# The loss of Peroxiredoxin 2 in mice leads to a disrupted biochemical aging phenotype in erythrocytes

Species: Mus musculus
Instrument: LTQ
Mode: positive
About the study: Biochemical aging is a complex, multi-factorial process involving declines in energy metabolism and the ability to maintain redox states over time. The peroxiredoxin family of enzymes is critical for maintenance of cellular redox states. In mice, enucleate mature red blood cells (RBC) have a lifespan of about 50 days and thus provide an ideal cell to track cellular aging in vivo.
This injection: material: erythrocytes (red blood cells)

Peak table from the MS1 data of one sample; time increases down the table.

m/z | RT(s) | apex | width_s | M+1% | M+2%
358.9 | 386 | 8.9e3 | 4 | - | -
425.1 | 386 | 8.5e3 | 3 | - | -
291.9 | 386 | 8.0e3 | 4 | - | -
439.3 | 386 | 7.7e3 | 3 | - | -
540.1 | 386 | 6.2e3 | 8 | - | -
264.0 | 386 | 1.2e4 | 4 | - | -
341.2 | 386 | 8.7e3 | 3 | - | -
270.2 | 388 | 1.2e4 | 7 | - | -
306.0 | 388 | 6.3e3 | 2 | - | -
259.9 | 388 | 3.4e4 | 21 | - | -
170.1 | 388 | 3.3e4 | 25 | - | -
332.0 | 388 | 1.3e4 | 2 | - | -
366.1 | 388 | 7.1e3 | 4 | - | -
369.3 | 388 | 3.4e4 | 19 | - | -
248.0 | 388 | 9.3e3 | 14 | - | -
217.1 | 389 | 3.7e4 | 37 | - | -
412.9 | 389 | 1.2e4 | 2 | - | -
142.2 | 389 | 1.1e4 | 32 | - | -
467.9 | 389 | 6.3e3 | 2 | - | -
134.2 | 389 | 1.8e4 | 25 | - | -
122.2 | 389 | 1.1e4 | 26 | - | -
384.3 | 389 | 1.0e4 | 5 | - | -
339.1 | 389 | 8.5e3 | 20 | - | -
329.2 | 390 | 1.9e4 | 5 | - | -
372.4 | 390 | 9.1e3 | 6 | - | -
393.2 | 390 | 8.7e3 | 4 | - | -
156.2 | 390 | 1.5e4 | 13 | - | -
253.1 | 390 | 1.5e4 | 20 | - | -
111.2 | 390 | 7.6e3 | 18 | - | -
358.4 | 390 | 6.6e3 | 3 | - | -
306.1 | 390 | 6.4e3 | 11 | - | -
348.2 | 390 | 6.1e3 | 2 | - | -
427.0 | 391 | 6.6e3 | 2 | - | -
372.1 | 391 | 7.1e3 | 10 | - | -
363.0 | 391 | 6.5e3 | 8 | - | -
374.3 | 392 | 7.9e3 | 3 | - | -
117.1 | 392 | 1.5e4 | 41 | - | -
375.4 | 392 | 1.4e4 | 16 | - | -
275.3 | 392 | 7.5e3 | 6 | - | -
99.4 | 392 | 6.2e3 | 3 | - | -
318.1 | 393 | 7.3e3 | 7 | - | -
806.3 | 393 | 1.1e4 | 4 | 26 | -
277.1 | 393 | 7.9e3 | 10 | - | -
426.2 | 394 | 9.5e3 | 7 | - | -
113.2 | 395 | 1.2e4 | 32 | - | -
292.1 | 395 | 7.4e3 | 5 | - | -
412.5 | 395 | 7.2e3 | 3 | - | -
138.2 | 395 | 1.9e4 | 34 | - | -
363.5 | 395 | 7.4e3 | 5 | - | -
145.1 | 396 | 4.5e4 | 5 | - | -
131.2 | 396 | 3.0e4 | 15 | - | -
127.2 | 396 | 2.8e4 | 44 | - | -
115.2 | 396 | 2.4e4 | 30 | - | -
132.2 | 396 | 2.2e4 | 16 | - | -
126.2 | 396 | 2.4e4 | 2 | - | -
275.9 | 396 | 8.7e3 | 2 | - | -
467.8 | 397 | 8.5e3 | 4 | - | -
123.1 | 397 | 3.5e4 | 29 | - | -
411.2 | 397 | 2.7e4 | 7 | - | -
418.8 | 397 | 9.4e3 | 5 | - | -
410.2 | 400 | 1.2e4 | 16 | - | -
411.9 | 403 | 1.6e4 | 15 | - | -
195.2 | 405 | 4.8e4 | 16 | - | -
336.2 | 405 | 1.2e4 | 3 | - | -
411.5 | 408 | 1.8e4 | 11 | - | -
140.1 | 409 | 1.6e4 | 2 | - | -
409.6 | 409 | 6.1e3 | 8 | - | -
410.9 | 414 | 1.1e4 | 12 | - | -
331.0 | 414 | 7.6e3 | 7 | - | -
370.4 | 417 | 6.4e3 | 3 | - | -
426.0 | 417 | 6.1e3 | 11 | - | -
336.2 | 420 | 8.4e3 | 3 | - | -
410.9 | 423 | 1.2e4 | 6 | - | -
410.2 | 427 | 7.4e3 | 3 | - | -
329.4 | 428 | 9.9e3 | 4 | - | -
444.9 | 430 | 6.8e3 | 9 | - | -
329.2 | 434 | 7.0e3 | 17 | - | -
394.4 | 438 | 5.2e4 | 4 | - | -
411.8 | 439 | 1.1e4 | 16 | - | -
411.3 | 439 | 1.2e4 | 22 | - | -
